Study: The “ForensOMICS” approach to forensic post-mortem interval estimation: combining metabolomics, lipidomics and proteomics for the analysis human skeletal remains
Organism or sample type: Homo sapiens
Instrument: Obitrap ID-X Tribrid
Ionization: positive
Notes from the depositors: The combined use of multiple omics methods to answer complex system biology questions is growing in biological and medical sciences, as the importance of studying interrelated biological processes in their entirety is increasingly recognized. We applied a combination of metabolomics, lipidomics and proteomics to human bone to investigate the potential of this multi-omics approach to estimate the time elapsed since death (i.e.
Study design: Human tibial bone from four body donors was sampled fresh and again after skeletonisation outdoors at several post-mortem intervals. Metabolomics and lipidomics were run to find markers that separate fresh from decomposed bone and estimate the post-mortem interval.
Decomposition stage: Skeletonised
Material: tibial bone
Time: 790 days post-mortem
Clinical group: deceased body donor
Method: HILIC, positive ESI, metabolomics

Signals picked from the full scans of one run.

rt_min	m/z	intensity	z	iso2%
9.28	378.153	6.0e4	-	-
9.29	331.197	4.6e4	-	-
9.30	340.197	3.5e5	1	-
9.30	126.055	2.1e5	-	-
9.30	411.187	1.5e5	-	-
9.30	601.437	1.3e5	-	-
9.30	608.383	1.3e5	-	-
9.30	421.216	1.3e5	1	-
9.30	792.059	1.0e5	-	-
9.30	577.305	9.5e4	-	-
9.30	579.926	9.4e4	-	-
9.30	196.105	8.6e4	-	-
9.30	555.323	8.6e4	-	-
9.30	600.334	8.5e4	-	-
9.30	712.005	8.0e4	-	-
9.30	357.213	7.9e4	-	-
9.30	492.253	7.3e4	-	-
9.30	750.412	7.2e4	-	-
9.30	607.316	7.1e4	-	-
9.30	268.126	6.9e4	-	-
9.30	246.144	6.6e4	-	-
9.30	548.391	6.5e4	-	-
9.30	557.913	6.2e4	-	-
9.30	493.649	6.1e4	-	-
9.30	753.469	5.9e4	-	-
9.30	364.158	5.6e4	-	-
9.30	541.297	5.5e4	-	-
9.30	607.094	5.4e4	-	-
9.30	653.412	5.0e4	-	-
9.30	577.365	4.9e4	2	-
9.30	569.312	4.8e4	-	-
9.33	463.227	1.7e5	1	-
9.33	407.201	8.7e4	-	-
9.33	626.349	7.0e4	-	-
9.33	441.245	6.9e4	-	-
9.34	497.271	3.4e5	1	-
9.34	245.149	3.0e5	1	-
9.34	213.123	2.5e5	-	-
9.34	681.492	2.0e5	-	-
9.34	173.462	1.8e5	-	-
